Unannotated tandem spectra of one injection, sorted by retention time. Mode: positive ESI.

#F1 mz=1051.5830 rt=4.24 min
strong (>30%): 538.280 498.288 462.266 480.277
medium (5-30%): 516.299 539.286 1031.599 1032.600 463.268 499.291 481.282 520.263 517.299 540.284 1033.597
weak (<5%): 533.325 482.284 464.268 518.306 337.255 500.293 498.201

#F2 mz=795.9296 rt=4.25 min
strong (>30%): 462.266 538.280 480.278 463.274
medium (5-30%): 539.289 520.266 498.285 337.248 560.260 500.210 481.280 540.283 502.262 464.268 521.265 499.293 561.268 516.299 338.254 484.256 538.175 501.217

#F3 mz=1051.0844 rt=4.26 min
strong (>30%): 538.281 462.269 498.287 480.278
medium (5-30%): 516.302 539.284 1031.592 1032.606 520.271 481.277 499.287 463.270 517.304 1033.604 533.326
weak (<5%): 540.273 521.268 560.258 500.297 337.249 464.263 482.289

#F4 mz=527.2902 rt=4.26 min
strong (>30%): 462.267 520.272 337.255 148.003 502.259 484.250 413.267
medium (5-30%): 463.271 395.253 227.144 480.276 199.150 319.242 521.273 126.021 503.262 338.255 464.272 485.239 209.130 484.193 481.277

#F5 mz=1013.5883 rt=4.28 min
strong (>30%): 462.265 480.274 463.270
medium (5-30%): 498.287 481.280 337.250 464.263 499.288 516.299
weak (<5%): 338.253 482.279 319.242 498.215 500.291 465.264 227.142 517.304 1013.600 464.210 208.060 518.290 520.256

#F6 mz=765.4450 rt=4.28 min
strong (>30%): 462.265 480.279 463.269
medium (5-30%): 498.283 337.251 481.277 464.268 516.296 499.286 338.256 520.263 482.273
weak (<5%): 517.302 500.292 480.188 465.267 208.062 462.127 227.139 319.246 498.162 520.220

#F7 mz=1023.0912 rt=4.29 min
strong (>30%): 498.287 462.271 480.277 516.298 463.269
medium (5-30%): 499.294 481.285 1013.579 538.284 500.277 520.268 517.312 482.275 1014.586 521.271 1015.557 464.265 480.183 1015.636 498.204 539.280 499.214

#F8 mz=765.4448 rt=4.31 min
strong (>30%): 464.282 462.264 480.276 465.284
medium (5-30%): 520.269 498.285 482.285 463.270 481.284 522.285 337.251 466.280 538.279 494.290 483.294
weak (<5%): 282.118 521.271 500.293 486.263 339.262 126.020 504.280

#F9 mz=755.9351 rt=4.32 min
strong (>30%): 464.281 462.267
medium (5-30%): 465.285 480.278 463.270 498.286 482.291 337.250 466.283 520.269 522.280 481.270
weak (<5%): 500.297 516.290 483.288 126.020 499.293 504.282 339.266 486.262 208.061 467.287

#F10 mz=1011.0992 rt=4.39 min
strong (>30%): 464.280 522.284 482.294
medium (5-30%): 465.286 523.288 462.265 500.305 483.295 498.286 480.276 524.286 466.286 999.601 516.299 504.274 1000.611
weak (<5%): 484.295 501.305 1001.605 463.268 499.291 486.263

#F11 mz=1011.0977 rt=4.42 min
strong (>30%): 464.281 522.286 482.293
medium (5-30%): 465.285 523.289 500.302 483.296 462.265 498.287 999.607 480.277 466.282 504.274 524.285 516.299 1000.609 501.308
weak (<5%): 484.293 1001.607 505.277 463.277 486.265

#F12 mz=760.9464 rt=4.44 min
strong (>30%): 464.280 522.283 465.285
medium (5-30%): 504.274 486.263 523.287 482.293 466.284 505.279 487.266 462.264 524.282
weak (<5%): 483.297 148.005 500.301 339.264 506.278 488.259 467.291 480.278 463.267 201.164

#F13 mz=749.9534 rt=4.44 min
strong (>30%): 464.281 465.285
medium (5-30%): 482.291 466.282
weak (<5%): 483.297 339.267 208.064 500.307 467.283 201.163 126.022 215.179 484.291 175.150 321.260 288.127

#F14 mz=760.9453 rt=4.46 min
strong (>30%): 464.281 522.285
medium (5-30%): 465.284 504.275 486.264 523.289 482.295 466.280 505.278 487.268 524.288 462.266
weak (<5%): 483.300 339.263 500.292 506.269 148.003 488.262 484.300 463.270 201.165 264.227

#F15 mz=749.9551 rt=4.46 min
strong (>30%): 464.281 465.285
medium (5-30%): 482.293 466.283
weak (<5%): 483.294 339.264 500.305 208.064 467.286 201.164 215.180 126.022 382.203 288.123

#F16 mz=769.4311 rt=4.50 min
strong (>30%): 464.281 522.284
medium (5-30%): 465.285 504.278 466.283 486.261 502.230 482.289 523.292 339.270
weak (<5%): 544.262 505.279 467.282 201.158 487.264 215.170 524.288 483.303 340.271 321.264 126.020 538.273

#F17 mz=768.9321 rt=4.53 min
strong (>30%): 464.280 522.285
medium (5-30%): 465.287 486.264 504.271 466.282 523.283 502.226
weak (<5%): 482.285 505.277 126.020 201.166 339.267 464.152 483.288 208.062 467.288 544.280 524.281 487.277 321.261 302.141

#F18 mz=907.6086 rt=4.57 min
strong (>30%): 354.277 372.288 464.280
medium (5-30%): 355.281 408.310 337.251 373.290 390.297 465.286 409.312 319.238
weak (<5%): 466.284 482.288 391.303 338.254 356.283 374.289 339.266 354.158 373.236 209.131 227.139

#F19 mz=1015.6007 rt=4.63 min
strong (>30%): 464.282 465.284
medium (5-30%): 522.284 462.264 482.293 466.281 523.287 504.273 486.266 480.277 524.290 483.290
weak (<5%): 463.270 500.299 505.277 487.269 965.509 498.286 339.266 481.280 467.285 337.246

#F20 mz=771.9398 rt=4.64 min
strong (>30%): 464.280 522.284 504.275 465.284
medium (5-30%): 523.292 486.263 466.283 482.293 505.279 524.287 544.268 487.259 339.264 502.234 201.164
weak (<5%): 462.266 506.283 467.291 208.063 148.003 525.289 290.169

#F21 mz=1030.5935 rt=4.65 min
strong (>30%): 464.281 465.284
medium (5-30%): 482.294 522.287 466.279 483.294 523.287
weak (<5%): 504.273 415.322 500.307 486.266 544.268 339.273 397.309 473.326 524.295 505.275 484.289 467.287 208.061 501.307 545.268

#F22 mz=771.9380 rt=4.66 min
strong (>30%): 464.282 465.284 522.288
medium (5-30%): 486.269 462.262 466.285 504.273 523.293 482.295 399.329 397.313 467.286 498.292 483.298 480.263 339.270 417.332
weak (<5%): 418.336 500.308 487.267 482.249 400.328

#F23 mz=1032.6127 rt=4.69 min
strong (>30%): 464.281
medium (5-30%): 465.285 482.292 417.334 399.325 466.282 500.301 483.294
weak (<5%): 497.294 418.337 400.327 479.284 339.265 501.299 952.660 467.288 484.289 498.296 934.646 201.163

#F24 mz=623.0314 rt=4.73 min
strong (>30%): 623.031 540.006 477.989 558.016
medium (5-30%): 475.994 455.989 393.970 413.978 415.973 541.013 331.954 351.958 289.944 457.983 478.987
weak (<5%): 125.992 290.926 333.949 395.964 287.947 353.957 291.938

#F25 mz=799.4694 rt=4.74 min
strong (>30%): 417.334 399.324 418.338 497.292
medium (5-30%): 400.328 479.283 498.298 435.345 480.287 533.315 515.301
weak (<5%): 419.343 401.333 499.296 481.285 534.311 516.304 464.280 381.313 453.361 436.350 475.338

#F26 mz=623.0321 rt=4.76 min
strong (>30%): 540.006 623.032 477.990 558.018
medium (5-30%): 475.993 393.970 455.988 415.973 413.976 541.008 331.952 351.958 289.942 457.980 395.965 353.953
weak (<5%): 269.937 290.927 287.946 478.981 245.939 373.963

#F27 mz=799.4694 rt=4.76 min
strong (>30%): 417.335 399.324 497.291
medium (5-30%): 418.337 400.327 479.280 498.294 480.284 435.347 533.311 419.340
weak (<5%): 515.304 401.332 499.291 381.316 481.286 516.306 436.347 534.320 453.354 457.332 462.259

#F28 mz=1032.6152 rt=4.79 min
strong (>30%): 464.282
medium (5-30%): 465.286 482.290 417.335 399.324 466.281
weak (<5%): 483.296 500.302 497.290 479.286 400.327 418.338 501.296 467.293 339.252 208.065 484.303 498.285 952.654 201.165 126.021 515.299

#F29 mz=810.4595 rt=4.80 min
strong (>30%): 417.333 475.339 399.325 457.327 497.294 555.294
medium (5-30%): 479.281 418.342 400.327 476.339 498.297 458.329 556.297 480.281 537.291 515.301 470.378 477.350 499.307 439.327 533.321
weak (<5%): 534.312

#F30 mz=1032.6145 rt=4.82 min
strong (>30%): 464.281
medium (5-30%): 465.282 482.291 399.322 417.334 497.295 466.282 500.305
weak (<5%): 483.301 418.333 479.282 498.295 339.270 400.328 464.146 480.284 467.284 499.283 484.271 501.283 208.067 484.306

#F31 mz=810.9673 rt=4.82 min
strong (>30%): 475.338 417.336 399.325 457.324 497.293
medium (5-30%): 555.293 479.283 418.340 476.341 400.328 556.302 498.298 458.328 477.348 470.380 381.313 533.311 480.288 515.306 439.317
weak (<5%): 419.315 481.292

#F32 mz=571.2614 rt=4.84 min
strong (>30%): 571.262
medium (5-30%): 475.339 553.253 476.341 554.250
weak (<5%): 457.326 473.295 535.249 517.210 555.239 491.298 439.301 569.257 477.332 471.270 147.121 137.045 184.066 458.327 536.242 533.332 437.258

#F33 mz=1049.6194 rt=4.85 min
strong (>30%): 464.282 498.291 462.267 480.279 516.302 497.295 417.338 482.287 500.299 522.286 481.285 499.294 465.282
medium (5-30%): 463.264 479.288 515.300 985.662 517.308 555.291 400.321 417.263 952.661

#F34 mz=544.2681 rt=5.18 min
strong (>30%): 544.270
medium (5-30%): 395.327 177.127 148.004 281.236 175.140 184.070 104.110 413.325 339.285
weak (<5%): 213.147 159.123 277.181 377.315 201.170 255.223 529.275 198.071 185.079 215.181 254.179 302.149

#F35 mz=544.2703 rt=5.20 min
strong (>30%): 544.265
medium (5-30%): 184.071 455.305 142.937 321.220 161.134 431.186
weak (<5%): 413.346 253.187 377.319 133.098 199.149 339.286 295.232 234.180 538.262 316.154 475.127 486.261 399.317 487.260 520.245

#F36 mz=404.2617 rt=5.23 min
strong (>30%): 141.018
medium (5-30%): 123.116 95.085 137.132 109.100 113.021 232.991 95.012 267.166 193.188 131.032 251.004 309.174 355.175 110.104 135.119 124.122 177.006 372.261 135.002 211.201
weak (<5%): 159.114

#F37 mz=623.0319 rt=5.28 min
strong (>30%): 540.006 623.029 477.988 558.018
medium (5-30%): 393.971 455.989 475.993 331.954 415.971 413.976 351.962 541.012 289.942 457.982 373.967 291.934 353.955 125.993
weak (<5%): 287.948 395.971 329.957 559.020

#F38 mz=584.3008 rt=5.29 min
strong (>30%): 584.296 184.073
medium (5-30%): 407.314 408.317 503.294 457.329 185.070
weak (<5%): 124.993 145.106 155.008 140.072 566.293 582.278 503.363 104.100 148.116 482.306 567.255 458.322 527.283 150.056 527.196

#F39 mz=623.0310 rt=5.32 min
strong (>30%): 540.004 623.033 477.987
medium (5-30%): 558.020 475.992 393.970 455.984 415.974 331.954 413.977 541.007 351.962 457.983 289.943 291.936 333.948 245.934 559.018
weak (<5%): 274.934 311.955 395.960 373.960

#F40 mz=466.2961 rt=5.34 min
strong (>30%): 184.073
medium (5-30%): 126.021 149.132 201.162 215.174 135.116 185.079 184.026 208.068 193.156 145.102 121.099 163.150
weak (<5%): 147.116 341.277 107.085 217.159 466.290 124.998 241.202 117.066 163.107

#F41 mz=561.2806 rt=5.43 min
strong (>30%): 561.281 142.938
medium (5-30%): 148.002 528.307 184.073 506.323 441.328
weak (<5%): 526.288 442.319 144.938 201.163 147.119 104.106 141.016 459.340 123.118 143.937 109.101 559.275 379.300 527.304 213.160

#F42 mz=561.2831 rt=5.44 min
strong (>30%): 142.938 561.283
medium (5-30%): 148.004 441.330 160.952 528.324 184.073
weak (<5%): 144.937 526.301 442.339 459.341 149.134 527.287 559.258 133.101 215.175 558.407 233.093 241.178 161.132 173.135 201.164

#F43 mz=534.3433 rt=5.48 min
strong (>30%): 383.329 399.322 401.336 400.328 184.073 365.319 161.132
medium (5-30%): 213.162 384.331 187.149 159.115 145.098 417.329 463.288 201.163 231.175 199.147 175.152 173.133 402.331 109.100 253.194

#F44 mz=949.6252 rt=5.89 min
strong (>30%): 496.337 184.074
medium (5-30%): 497.341 104.107 478.328
weak (<5%): 498.345 518.324 496.214 185.076 479.331 459.239 258.112 313.277 496.164

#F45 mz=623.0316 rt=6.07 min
strong (>30%): 540.006 623.032 477.989
medium (5-30%): 558.016 393.968 475.992 455.987 413.972 541.005 415.970 331.952 184.073 290.930 478.992 351.960 125.990 457.990 289.941 311.945 559.029
weak (<5%): 291.944 395.967

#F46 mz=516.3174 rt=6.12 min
strong (>30%): 184.072 104.107 459.249
medium (5-30%): 124.997 516.322 313.271 460.252 146.982 185.079 337.251 462.269 105.109 184.037
weak (<5%): 480.332 459.183 333.326 181.028 208.068 464.277 463.278 126.024 199.147

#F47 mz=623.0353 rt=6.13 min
strong (>30%): 540.004 623.030 477.987
medium (5-30%): 558.014 393.970 475.992 455.987 415.969 413.973 331.951 351.964 540.997 289.943 184.072 457.990 329.961 411.981 125.992 478.982 395.964 349.966
weak (<5%): 559.003

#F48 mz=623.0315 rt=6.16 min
strong (>30%): 540.002 623.029 477.987
medium (5-30%): 558.022 475.992 393.969 455.984 415.977 413.974 331.956 541.007 351.957 184.074 457.984 373.962 287.943 289.931 353.950 125.988 478.979
weak (<5%): 269.939 411.986

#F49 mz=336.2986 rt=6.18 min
strong (>30%): 336.299
medium (5-30%): 139.072 126.068 266.290 184.076
weak (<5%): 124.057 140.076 131.083 308.315 252.276 141.077 185.073 334.278 136.099 185.108 124.995 126.047 184.039 254.281 153.081 274.249 166.094

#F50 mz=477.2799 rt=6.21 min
strong (>30%): 184.072
medium (5-30%): 124.998 104.104 474.349 358.289 339.290 198.066 200.077 433.246 210.217 477.283 193.155 346.239 95.082 185.080 263.039 434.275 322.152 121.108 431.263 155.012 359.266

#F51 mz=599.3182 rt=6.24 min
strong (>30%): 339.287 184.074
medium (5-30%): 155.011 340.288 335.067 261.035 265.251 104.110 154.985 509.199
weak (<5%): 341.290 208.004 597.384 95.085 173.024 538.239 467.208 247.245 98.977 510.215 183.128 201.119

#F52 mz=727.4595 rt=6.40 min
strong (>30%): 727.461
weak (<5%): 184.071 487.277 546.350 248.198 133.083 185.075 104.093

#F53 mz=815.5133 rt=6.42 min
strong (>30%): 815.514
medium (5-30%): 184.072
weak (<5%): 546.349 487.279 133.087 292.234 247.205 811.551 177.113 547.354

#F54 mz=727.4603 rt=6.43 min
strong (>30%): 727.459
weak (<5%): 641.351

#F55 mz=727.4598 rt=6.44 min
strong (>30%): 727.460

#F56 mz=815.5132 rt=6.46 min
strong (>30%): 815.514
medium (5-30%): 184.073
weak (<5%): 185.077 546.348 133.090 292.235 247.214 291.230 487.287 105.109 273.207 811.581

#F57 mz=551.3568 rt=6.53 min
strong (>30%): 551.353 184.072
medium (5-30%): 104.106 185.076
weak (<5%): 124.999 532.370 461.261 367.322 341.301 258.110 462.265 342.305 186.079 465.248 207.999 195.003

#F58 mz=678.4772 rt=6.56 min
strong (>30%): 291.228 184.073 247.205 133.085 177.112 165.093 147.081
medium (5-30%): 678.484 121.065 292.234 209.119 292.215 133.060 248.199 331.222 149.096 622.026 221.143 191.107 178.130 148.082 661.447

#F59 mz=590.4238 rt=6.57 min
strong (>30%): 247.207 291.230 121.062 184.074 177.108 147.081 165.091
medium (5-30%): 292.243 209.116 135.081 133.083 149.096 163.110 248.202 447.254 191.105 505.229 221.139 104.103 207.138 274.220 573.409

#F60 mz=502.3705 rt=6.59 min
strong (>30%): 184.074 247.208 291.232 121.065
medium (5-30%): 165.087 359.205 133.082 147.075 149.095 126.023 147.115 201.166 292.236 464.275 209.113 215.186 177.113 195.006 189.160 152.051 461.252 185.083

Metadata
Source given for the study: animalia
Instrument: maXis
Preparation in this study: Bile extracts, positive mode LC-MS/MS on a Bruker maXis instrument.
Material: bile
Method: positive mode LC-MS/MS, maXis
Study: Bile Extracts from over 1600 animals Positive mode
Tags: Bile Acids, Animals, Bile Salts
